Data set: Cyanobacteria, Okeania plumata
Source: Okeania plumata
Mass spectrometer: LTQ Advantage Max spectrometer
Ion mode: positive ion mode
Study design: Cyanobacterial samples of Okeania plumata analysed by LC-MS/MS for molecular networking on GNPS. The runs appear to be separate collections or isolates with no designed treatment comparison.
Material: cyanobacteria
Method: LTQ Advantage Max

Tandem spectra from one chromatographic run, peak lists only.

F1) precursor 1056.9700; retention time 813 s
Large at m/z 793.4304, 925.4265, 1020.8488, 1025.5076, 1034.7985.
Medium at m/z 444.2236, 541.3896, 563.2628, 713.9846, 730.2265, 782.1924, 783.1987, 851.4945, 855.5093, 859.3170, 881.8572, 895.7230, 937.2607, 941.8218, 942.5181, 944.8772, 994.6407, 999.7415, 1026.4792, 1028.4460, 1038.4532.
Small at m/z 540.5522, 1024.1819.

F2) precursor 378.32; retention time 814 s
Large at m/z 137.9657, 263.1222, 281.1670, 360.1951.
Medium at m/z 174.1257, 194.0200, 245.1167, 296.2415, 342.1472.
Small at m/z 158.0375, 172.0393, 173.0909, 202.0867, 207.2083, 278.2181, 297.2447, 361.3354.

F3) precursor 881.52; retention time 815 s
Large at m/z 563.4269, 565.0162, 575.6882, 653.6989, 767.6736, 825.6697, 839.1328, 862.2161, 862.9009, 863.6130, 864.5374.
Medium at m/z 424.3960, 556.5244, 571.1155, 572.4536, 611.1401, 655.6805, 681.6112, 720.2193, 768.4963, 782.7816, 816.4828, 830.4910, 832.2810, 837.3197, 848.8234, 865.4813, 869.9576.

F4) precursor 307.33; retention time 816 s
Large at m/z 275.2865, 289.2075, 294.9388.
Medium at m/z 177.0647, 192.9143, 235.2337, 239.1648, 257.1964, 271.1809, 290.3340, 292.0260.
Small at m/z 109.0480, 146.9575, 149.1122, 159.0662, 163.1380, 173.2176, 185.9545, 186.9126, 197.1285, 229.1771, 247.2303, 251.0192, 263.3081, 286.0169, 286.8243, 292.9288, 298.0317.

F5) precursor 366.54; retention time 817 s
Large at m/z 138.0434, 269.2669, 348.2208.
Medium at m/z 194.0999, 195.0544, 196.0530, 248.0075, 251.2744, 296.2037, 320.2669, 333.6754, 334.3818, 336.3436, 349.2051.
Small at m/z 223.1552, 236.1595, 249.2134, 250.1738, 260.7449, 268.2513, 317.0017, 329.0913, 330.1816, 331.0090, 337.2510, 357.0860, 357.7711, 358.4044.

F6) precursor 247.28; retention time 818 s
Large at m/z 201.1816, 203.0737, 229.2074.
Medium at m/z 95.1155, 104.9732, 119.0863, 131.0736, 163.1108, 174.9127, 177.1513, 178.0056, 187.1388, 188.2332, 191.1463, 219.0038, 223.8669.
Small at m/z 96.9182, 114.0818, 120.9643, 144.9494, 147.1492, 161.0159, 179.0234, 193.0372, 209.2060, 212.9919, 228.1265, 232.0548.

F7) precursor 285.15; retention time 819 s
Large at m/z 223.0577, 252.8186, 267.0493, 270.8288.
Medium at m/z 87.9517, 101.9413, 201.0942, 226.2410, 239.1580, 243.0158, 256.7112, 265.9285, 269.3000, 270.2113, 275.8054, 282.0956.
Small at m/z 127.0360, 145.9861, 155.0881, 173.0909, 177.0726, 213.2585, 215.1053, 224.8951, 247.1251, 248.9525, 275.1478, 276.6919.

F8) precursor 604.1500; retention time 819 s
Large at m/z 458.1449.
Medium at m/z 307.1958, 320.3925, 585.3785, 586.4434.
Small at m/z 303.2119, 345.3229, 432.4184, 434.3847, 440.3488, 441.1408, 448.1246, 451.1975, 456.7004, 461.2585, 475.8708, 489.1115, 492.3180, 528.4609, 531.3701, 548.1320, 557.4490, 560.1157, 566.9246, 567.8787, 569.4497, 572.3926, 587.4243.

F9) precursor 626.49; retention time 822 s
Large at m/z 480.3422, 529.3636.
Medium at m/z 455.3411, 481.4815, 530.4714, 608.4148.
Small at m/z 383.2280, 438.0804, 456.4675, 462.3376, 467.3846, 493.3342, 567.1317, 609.6564.

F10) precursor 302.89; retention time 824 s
Large at m/z 285.1941.
Medium at m/z 105.1296, 109.0495, 127.1456, 132.9966, 143.0811, 145.0699, 172.1104, 173.1556, 189.2026, 191.1475, 196.1338, 202.9307, 205.0963, 207.0691, 209.0922, 210.9920, 215.2058, 241.9538, 245.2099, 253.1783, 257.1824, 261.0248, 267.1963, 288.2202, 294.3264.
Small at m/z 221.1150, 231.0310.

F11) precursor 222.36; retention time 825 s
Large at m/z 108.8866, 123.0462, 205.2388.
Medium at m/z 95.0529, 137.9435, 149.0482, 152.0775, 162.9958, 190.0255, 193.1200, 194.2077, 197.0663.
Small at m/z 96.0613, 109.8447, 120.1005, 153.1619, 160.0050, 161.9753, 166.0379, 172.0714, 180.2133, 191.2247, 192.0887, 195.1805, 207.2504, 208.1928, 215.9367, 216.8863.

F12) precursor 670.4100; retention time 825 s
Large at m/z 491.3669.
Medium at m/z 509.3194, 651.4230, 652.4918.
Small at m/z 396.3209, 498.4612, 508.5516, 520.5904, 537.3250, 555.4536, 556.3256.

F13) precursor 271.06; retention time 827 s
Large at m/z 239.2386, 243.3011, 253.1705.
Medium at m/z 105.0497, 106.1098, 132.8803, 161.0739, 182.9861, 185.2392, 187.1902, 191.1069, 211.1241, 215.1272, 225.0594, 235.1656, 243.9197, 249.2486, 254.1248, 261.9519, 262.9683.
Small at m/z 147.0520, 159.0502, 168.8240, 170.8841, 173.0565, 195.2345, 195.9405, 197.0175.

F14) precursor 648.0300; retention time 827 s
Large at m/z 485.3604, 502.3206, 629.4638, 630.5006.
Medium at m/z 216.1038, 317.3728, 407.1221, 451.4655, 506.6894, 512.4452, 521.4384, 533.4011, 586.4584, 589.4020, 591.3657, 613.2348, 615.4574, 616.4230, 622.4653, 631.4883, 634.2556.
Small at m/z 288.2613, 380.2919, 425.3296, 486.2560, 577.2345, 600.3116, 605.5070.

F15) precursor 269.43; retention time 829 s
Large at m/z 105.0584, 122.0757, 251.2041.
Medium at m/z 233.2094, 236.9367, 241.1234.
Small at m/z 135.0882, 207.2509, 215.2038, 222.9828.

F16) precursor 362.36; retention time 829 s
Large at m/z 224.2703, 247.7487, 262.1379, 265.1203, 330.3383, 331.3905, 335.3241, 344.2162, 353.2564.
Medium at m/z 155.1768, 209.1868, 215.2383, 250.2191, 257.2733, 270.9348, 284.3372, 291.3414, 302.0631, 303.1514, 306.3556, 308.1863, 319.9793, 327.2156, 332.8409, 334.1612, 344.8368, 354.3456, 356.2997.

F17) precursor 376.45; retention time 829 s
Large at m/z 158.0607, 159.0951, 174.2141, 296.2363, 358.1736.
Medium at m/z 172.0911, 173.1871, 175.1979, 186.1545, 202.0751, 203.0816, 278.2986, 297.3330, 345.0677, 359.3939.
Small at m/z 138.0860, 144.0315, 144.9908, 160.0935, 200.2084, 214.2309, 230.2081, 235.2742, 236.2859, 279.3036, 326.7918, 347.3804, 361.0629.

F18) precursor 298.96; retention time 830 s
Large at m/z 281.1926, 289.7746.
Medium at m/z 239.0614, 242.9910, 253.2420, 255.1698, 257.1794, 263.2303, 267.0404, 280.2999.
Small at m/z 117.0831, 143.0232, 147.9801, 176.0638, 181.1114, 183.0671, 195.1467, 197.1118, 199.2162, 201.1583, 206.1364, 237.1671, 248.2784, 252.1498, 277.0027, 286.9100, 287.7432, 288.7110.

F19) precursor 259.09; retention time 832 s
Large at m/z 159.0337, 174.9778, 185.1085, 187.2146, 189.1534, 199.2336, 241.2650.
Medium at m/z 81.0848, 93.1164, 110.9929, 116.9530, 121.1104, 131.1454, 135.0342, 148.9905, 156.9738, 171.1656, 173.0531, 193.2297, 203.0857, 213.1315, 215.0580, 217.2507, 222.9855, 231.2636, 238.0305, 250.1943, 253.9414.

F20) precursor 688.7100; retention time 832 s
Large at m/z 389.2299, 574.2194, 600.3451, 656.3202, 670.6633, 671.5226, 673.4709.
Medium at m/z 344.2783, 363.2153, 368.3579, 389.9283, 398.3713, 428.3842, 430.8812, 490.7126, 491.4054, 509.6734, 541.1579, 573.1665, 585.8742, 597.0133, 606.3702, 614.9874, 617.5916, 629.4950, 638.7566, 653.2926, 657.3578.

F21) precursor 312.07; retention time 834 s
Large at m/z 294.2394.
Medium at m/z 178.2239, 252.2673, 266.0665, 270.2206, 276.3113, 280.3283, 294.9946, 302.9045, 304.1797.
Small at m/z 104.9063, 116.1145, 145.0948, 174.1464, 183.2346, 187.0578, 214.2470, 217.1880, 217.9886, 224.2707, 225.1408, 235.2140, 242.0178, 268.1715, 268.8496, 277.2656, 282.2382.

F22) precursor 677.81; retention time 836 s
Large at m/z 645.5538, 659.3772, 660.4237, 668.6666.
Medium at m/z 349.3209, 378.1117, 385.1903, 389.3168, 402.1983, 476.2376, 480.9039, 481.7253, 506.6796, 515.3849, 531.9288, 562.4376, 563.4796, 564.3649, 582.2652, 610.9064, 613.9261, 617.7120, 619.3260, 627.2587, 628.5974, 641.6122, 643.3389, 650.3356.

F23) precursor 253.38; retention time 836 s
Large at m/z 217.1355, 235.1190.
Medium at m/z 147.1855, 154.9663, 169.2027, 184.1306, 195.0998, 197.0800, 207.2543, 211.1878, 221.1113, 237.2888, 238.1409, 239.2921.
Small at m/z 101.0474, 104.8459, 109.0375, 117.0448, 121.1238, 125.0657, 139.9446, 162.9813, 170.1162, 179.2293, 185.1923, 189.1641, 226.2469, 230.0294.

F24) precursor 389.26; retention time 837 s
Large at m/z 219.0387, 291.1221, 319.0759, 359.2478, 371.2132.
Medium at m/z 221.1426, 271.2102, 273.2369, 289.1893, 339.2977, 357.1764, 372.4042.
Small at m/z 191.1542, 222.1607, 245.1010, 259.2149, 274.2644, 292.2173, 301.2758, 313.0428, 320.1655, 351.2671, 353.2856, 360.4195, 380.3043.

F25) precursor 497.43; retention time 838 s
Large at m/z 465.1844.
Medium at m/z 381.2332, 413.4004.
Small at m/z 479.2912.

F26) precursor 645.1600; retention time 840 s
Large at m/z 334.1721.
Medium at m/z 316.2573, 505.1942, 626.3610, 627.3502.
Small at m/z 280.9631, 301.2112, 471.9774, 483.4633, 540.3816, 556.7056, 581.4789, 595.3519, 598.8679, 613.1827, 630.4363, 635.2391.

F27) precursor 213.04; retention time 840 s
Large at m/z 195.1391.
Medium at m/z 124.9050, 149.1394, 157.0414, 171.0731, 177.1096, 185.1797.
Small at m/z 71.9998, 83.0829, 107.0624, 111.0560, 120.9778, 123.0955, 126.0042, 135.0866, 139.1397, 153.1861, 166.9561, 170.0738, 179.1391, 198.1756, 204.1156.

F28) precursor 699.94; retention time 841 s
Large at m/z 356.1765, 389.2487, 400.3068, 681.2441, 682.1777.
Medium at m/z 347.0596, 362.9752, 389.8740, 527.2902, 585.6205, 631.2140, 632.2961, 636.4763, 640.1863, 650.7290, 663.4577, 671.7430, 682.7996, 690.2603.
Small at m/z 491.3678, 514.5227, 538.3806, 569.2442, 637.9597, 645.0940, 655.2148, 656.2526, 672.3853.

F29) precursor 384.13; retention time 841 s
Large at m/z 338.2448, 347.2608, 348.3642, 349.3143, 366.3065.
Medium at m/z 115.9376, 221.1694, 253.1827, 254.3181, 307.8077, 310.7070, 320.2841, 324.2742, 325.8233, 335.2649, 340.2432, 344.9040, 350.2928, 352.3161, 355.2195, 356.0401, 358.7708, 362.4070, 369.0140, 369.6936, 371.1632, 373.0517, 375.2139.

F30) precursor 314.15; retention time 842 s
Large at m/z 248.1617, 249.0322, 249.7883.
Medium at m/z 186.1865, 272.2503, 296.1361.
Small at m/z 149.9128, 156.8678, 160.8932, 171.1006, 172.7845, 177.0055, 206.1156, 215.2093, 217.0043, 231.2859, 270.2915, 278.2805, 282.2451, 286.1926, 294.2655, 294.9490, 297.1747, 301.1491.

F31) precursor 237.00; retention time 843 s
Large at m/z 167.1535, 195.0835, 219.1060, 222.1585.
Medium at m/z 92.8908, 108.8851, 140.0679, 150.8167, 174.9888, 177.1206, 183.0867, 200.9999, 204.9251, 218.0328, 220.0142, 221.1115.
Small at m/z 76.9959, 81.0985, 105.1129, 138.9543, 142.0723, 153.0214, 164.8721, 208.2587, 209.0251, 217.2668.

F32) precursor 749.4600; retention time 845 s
Large at m/z 405.1589, 575.6285, 649.1243, 690.7695.
Medium at m/z 441.1107, 565.1377, 579.7883, 633.2634, 678.2145, 691.4496, 692.3959, 717.6583, 730.5359, 731.3632.
Small at m/z 314.2155, 341.9573, 394.2322, 438.1002, 461.0482, 502.0802, 551.4021, 569.3199, 574.3420, 677.1680, 685.2422, 712.1088, 718.4989, 720.4077.

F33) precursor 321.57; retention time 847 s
Large at m/z 256.8403.
Medium at m/z 248.0343, 312.6719.
Small at m/z 239.0289, 299.8831, 303.2603, 313.3162.

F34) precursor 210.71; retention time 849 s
Large at m/z 80.9932, 95.0844, 109.0798, 154.9963, 169.1085, 183.1642, 192.8787.
Medium at m/z 66.9016, 104.9491, 119.0225, 122.9805, 124.0982, 136.9963, 141.0527, 153.1055, 165.0114, 166.9755, 168.1534, 182.0314, 196.1536, 198.2051.
Small at m/z 78.9733, 124.9487, 139.8330, 142.1441, 146.9833, 151.0708, 175.1676.

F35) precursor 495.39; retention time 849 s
Large at m/z 411.3382.
Medium at m/z 379.3938, 463.2141.
Small at m/z 281.1849.

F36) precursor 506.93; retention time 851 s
Large at m/z 440.6727, 441.3563, 497.4923.
Medium at m/z 385.3594, 386.0581, 434.2963, 474.3339, 488.3429, 498.4807.
Small at m/z 201.2381, 324.3715, 357.3298, 369.7224, 390.1005, 393.4005, 398.2517, 413.4001, 427.9070, 431.3817, 432.0878, 439.1053, 443.2707, 447.3477, 454.4924, 463.5069, 471.2547, 475.4124, 489.2960.

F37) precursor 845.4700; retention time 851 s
Large at m/z 828.2394.
Medium at m/z 281.1541, 497.3112, 649.5239, 667.3579, 810.6178.
Small at m/z 469.0942, 496.7096, 554.2721.

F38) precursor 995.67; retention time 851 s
Large at m/z 655.5016, 753.4885, 864.4915, 977.5468, 978.6108.
Medium at m/z 654.4601, 656.4913, 711.5419, 727.4904, 754.5627, 779.5377, 838.7375, 846.4780, 860.5912, 861.5020, 865.5826, 895.5858.
Small at m/z 395.3874, 610.4456, 638.3973, 640.5341, 712.6239, 721.4950, 780.5729, 824.5341, 848.5297, 881.5487, 882.5564.

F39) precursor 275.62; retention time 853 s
Large at m/z 145.0853, 147.0759, 158.9521, 173.0894, 239.1970, 257.1696.
Medium at m/z 105.0325, 119.1047, 121.1383, 131.0065, 132.9838, 142.8427, 157.1157, 171.1881, 183.1843, 211.1864, 215.1650, 229.2623, 233.1509, 248.2998, 258.2018.
Small at m/z 129.0079, 146.0154, 175.1822, 185.0401, 219.2206, 237.1381, 261.2709.

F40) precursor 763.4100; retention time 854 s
Large at m/z 655.4374, 673.4145, 691.2842, 709.3217, 727.3051, 745.2682.
Medium at m/z 565.3942, 583.3055, 637.5695, 654.7811, 726.6212, 744.2917.
Small at m/z 311.1057, 353.1714, 396.7992, 469.7044, 503.6891, 543.2504, 564.5186, 566.3409, 582.2336, 601.1212, 601.8248, 619.3113, 636.9359, 672.6864, 719.1844, 730.5208.

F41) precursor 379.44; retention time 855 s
Large at m/z 361.3119, 362.3114.
Medium at m/z 273.1595.
Small at m/z 149.1376, 163.1172, 177.1525, 191.2392, 217.2071, 222.2235, 223.2544, 344.4139.

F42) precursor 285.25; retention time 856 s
Large at m/z 267.1065, 270.8052.
Medium at m/z 100.0405, 222.7696, 235.1232, 247.2384, 259.8628, 269.2259.
Small at m/z 87.9787, 119.0793, 135.1079, 161.0089, 173.1642, 176.9732, 200.7658, 203.1426, 205.1133, 213.9997, 229.1409, 233.2428, 236.8262, 239.0955, 241.0810, 243.0249, 253.2697, 257.3187.

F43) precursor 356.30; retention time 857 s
Large at m/z 200.0212, 300.2635, 338.0470.
Medium at m/z 116.0444, 154.0521, 181.9217, 195.0422, 223.0865.
Small at m/z 160.1339, 212.1157, 228.1253, 242.2305, 254.0974, 286.2870, 327.7532.

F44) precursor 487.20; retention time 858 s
Large at m/z 261.1657, 303.1931, 332.9073, 335.7663, 357.9736, 405.3953, 423.4869, 427.4050, 443.3725, 449.1335, 451.5382, 454.3734, 455.0516, 458.9665, 468.5434, 469.2820, 470.5063, 473.0310, 478.2664.
Medium at m/z 211.0815, 245.0785, 285.3279, 296.8940, 345.8535, 424.6970, 434.2576, 450.8730, 467.7051.

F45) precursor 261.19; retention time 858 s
Large at m/z 85.0134, 147.0764, 225.2006, 243.1848.
Medium at m/z 112.9086, 114.0896, 119.1483, 132.9750, 157.0685, 159.1298, 161.1230, 173.0626, 176.9504, 198.9743, 201.2046, 215.1080, 219.2587, 232.9924, 245.1101, 246.3036.
Small at m/z 130.8555, 145.0166, 150.8252, 182.0846, 187.1655, 188.1472, 217.2404, 249.1362.

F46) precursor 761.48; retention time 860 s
Large at m/z 653.3229, 671.3425, 689.4177, 707.2565, 725.2357, 743.2538.
Medium at m/z 564.4137, 582.2151, 617.5814, 635.3862.
Small at m/z 499.3173, 517.1980, 599.3939, 616.8754, 688.7499.

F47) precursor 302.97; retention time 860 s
Large at m/z 285.2202.
Medium at m/z 147.1728, 187.0877, 188.8990, 203.0838, 211.1945, 215.1552, 224.9474, 235.2561, 243.1012, 244.2272, 246.0886, 257.3160, 260.0531, 261.2164, 267.3186, 273.0346, 284.3436.
Small at m/z 108.9559, 146.0966, 149.0345, 201.2500, 206.8731, 231.1406, 232.2565, 233.1331, 249.2132, 278.9088.

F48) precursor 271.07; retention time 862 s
Large at m/z 159.1250, 229.1587, 239.1363, 243.1893, 253.1494.
Medium at m/z 127.1379, 130.8942, 135.0682, 157.0004, 161.0939, 199.2038, 200.0239, 211.1357, 217.0696, 227.2633, 227.9956, 233.1326, 254.1672, 256.9856, 267.2361.
Small at m/z 79.0185, 119.0184, 155.2046, 184.9684, 189.0839, 207.1884, 224.9298, 242.0679.

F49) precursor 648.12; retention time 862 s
Large at m/z 549.4252, 629.3602, 630.2897.
Medium at m/z 317.2809, 347.1319, 356.0207, 429.1716, 434.8192, 447.3631, 477.2802, 479.5131, 482.1938, 485.0629, 485.9955, 508.9558, 522.3071, 530.2264, 531.4979, 534.6462, 536.3927, 553.8567, 558.8321, 603.2491, 615.2946, 616.0249, 632.5138, 638.2621, 638.8629.

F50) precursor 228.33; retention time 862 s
Large at m/z 87.9920.
Medium at m/z 102.0269, 192.1815, 192.9729, 210.1134.
Small at m/z 70.9230, 85.0398, 86.0092, 136.0567, 154.0104, 158.0884, 171.9804, 174.9178, 184.1715, 199.9689, 211.0267, 212.1583.

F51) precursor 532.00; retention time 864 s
Large at m/z 400.1336, 499.4623, 500.4110, 513.3946, 514.3110.
Medium at m/z 160.1043, 359.2224, 372.2071, 374.8972, 402.9183, 413.4941, 417.1292, 431.2105, 433.4794, 437.3978, 454.2807, 456.2773, 460.4430, 468.1393, 474.5040, 482.2600, 487.3708, 488.3626, 490.9193, 494.5767, 495.4016, 496.4374, 504.3113.
